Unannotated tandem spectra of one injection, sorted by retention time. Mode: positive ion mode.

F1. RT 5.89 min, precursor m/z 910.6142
masses = [104.1050, 184.0722, 459.2456, 460.2490, 461.2534, 478.3317, 496.3371, 497.3408, 498.3381, 518.3195, 519.3207, 520.3280];
heights = [279, 118, 470, 120, 27, 20, 246, 94, 42, 999, 270, 47];

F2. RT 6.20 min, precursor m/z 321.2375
masses = [97.1029, 105.0702, 107.0846, 109.0667, 121.0628, 129.0665, 131.0832, 133.0979, 147.0865, 157.1000, 165.0930, 175.1174, 190.0915, 205.1491, 263.2441, 264.2520, 319.2434, 319.3087];
heights = [66, 96, 140, 74, 171, 83, 78, 75, 66, 64, 66, 71, 72, 74, 94, 66, 84, 999];

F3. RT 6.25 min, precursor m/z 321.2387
masses = [107.0807, 109.1028, 119.0795, 123.1204, 131.0804, 133.1016, 145.1000, 147.1152, 173.1290, 175.1120, 175.1554, 185.0967, 187.0289, 302.2070, 302.2847, 303.2440, 319.3098, 321.2415];
heights = [97, 129, 114, 96, 90, 120, 269, 170, 90, 96, 126, 94, 86, 174, 132, 209, 999, 445];

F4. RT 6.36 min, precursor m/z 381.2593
masses = [95.0820, 100.0692, 107.0837, 109.0983, 121.0964, 131.0826, 149.0218, 150.0242, 177.1264, 199.1478, 320.2785, 331.2072, 347.3010, 347.3358, 379.2487, 379.2774, 379.3187, 381.2586];
heights = [134, 83, 53, 68, 50, 60, 228, 90, 59, 51, 62, 124, 59, 86, 95, 107, 109, 999];

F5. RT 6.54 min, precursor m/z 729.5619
masses = [323.2528, 324.2562, 429.2950, 430.2977, 431.3000, 447.3063, 448.3094];
heights = [447, 85, 999, 279, 43, 138, 35];

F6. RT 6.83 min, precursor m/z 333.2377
masses = [95.0622, 97.1007, 107.0828, 109.0571, 132.0758, 133.1030, 135.1139, 149.1216, 159.0748, 161.1263, 177.1353, 187.1428, 275.2469, 279.2590, 303.2372, 304.2328, 331.2282, 333.2403];
heights = [101, 142, 113, 135, 117, 122, 173, 120, 102, 145, 103, 113, 205, 108, 529, 102, 109, 999];

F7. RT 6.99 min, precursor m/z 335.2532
masses = [95.0833, 105.0665, 107.0816, 111.1101, 121.1019, 131.0884, 135.1144, 144.9968, 145.0954, 151.0935, 159.1042, 169.0016, 177.1169, 302.2164, 303.2278, 333.1485, 333.3303, 335.2533];
heights = [55, 110, 83, 54, 60, 56, 150, 56, 76, 62, 58, 62, 87, 81, 69, 57, 114, 999];

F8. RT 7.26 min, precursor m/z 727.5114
masses = [319.2218, 320.2271, 327.2232, 333.2333, 335.2169, 336.2220, 365.2636, 366.2717, 369.2921, 387.2442, 415.2802, 416.2961, 421.2915, 431.2759, 432.2816, 445.2899, 725.4930, 727.5112];
heights = [162, 41, 54, 51, 262, 49, 49, 37, 44, 76, 108, 55, 60, 235, 66, 62, 72, 999];

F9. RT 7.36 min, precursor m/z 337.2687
masses = [109.0654, 119.0823, 121.0984, 122.0951, 123.0812, 133.0999, 139.0401, 149.0258, 150.0249, 163.1102, 170.0898, 175.1083, 276.2003, 293.2864, 306.2337, 317.2498, 335.2523, 337.2683];
heights = [233, 112, 151, 110, 96, 169, 108, 211, 104, 103, 122, 143, 152, 161, 138, 100, 195, 999];

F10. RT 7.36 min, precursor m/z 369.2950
masses = [95.0819, 111.1143, 119.0853, 133.0967, 135.1138, 145.1014, 161.1304, 163.1464, 175.1490, 177.1633, 187.1283, 245.2325, 247.2404, 265.2517, 282.2806, 305.2505, 367.2715, 369.2934];
heights = [85, 65, 70, 78, 98, 94, 85, 70, 70, 57, 63, 61, 159, 119, 184, 85, 95, 999];

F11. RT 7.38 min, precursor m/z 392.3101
masses = [95.0823, 112.0737, 126.0204, 145.0964, 147.1084, 149.1329, 159.1154, 184.0701, 251.0436, 256.2022, 262.1974, 264.2767, 304.2587, 305.2592, 306.2634, 373.2820, 390.2915, 392.3130];
heights = [42, 67, 363, 43, 45, 61, 40, 97, 106, 49, 45, 55, 848, 179, 40, 51, 82, 999];

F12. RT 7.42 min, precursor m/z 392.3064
masses = [107.0828, 108.0106, 126.0212, 135.1173, 175.1608, 176.1119, 195.1018, 235.1636, 251.0441, 264.2317, 264.2695, 304.2630, 309.2240, 361.2839, 362.2677, 372.3001, 390.2848, 390.3226];
heights = [59, 124, 999, 71, 68, 51, 57, 51, 228, 58, 59, 83, 90, 69, 54, 64, 58, 85];

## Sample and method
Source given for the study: animalia
Acquired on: maXis
Preparation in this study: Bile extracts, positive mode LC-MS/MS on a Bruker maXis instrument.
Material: bile
Method: positive mode LC-MS/MS, maXis
Data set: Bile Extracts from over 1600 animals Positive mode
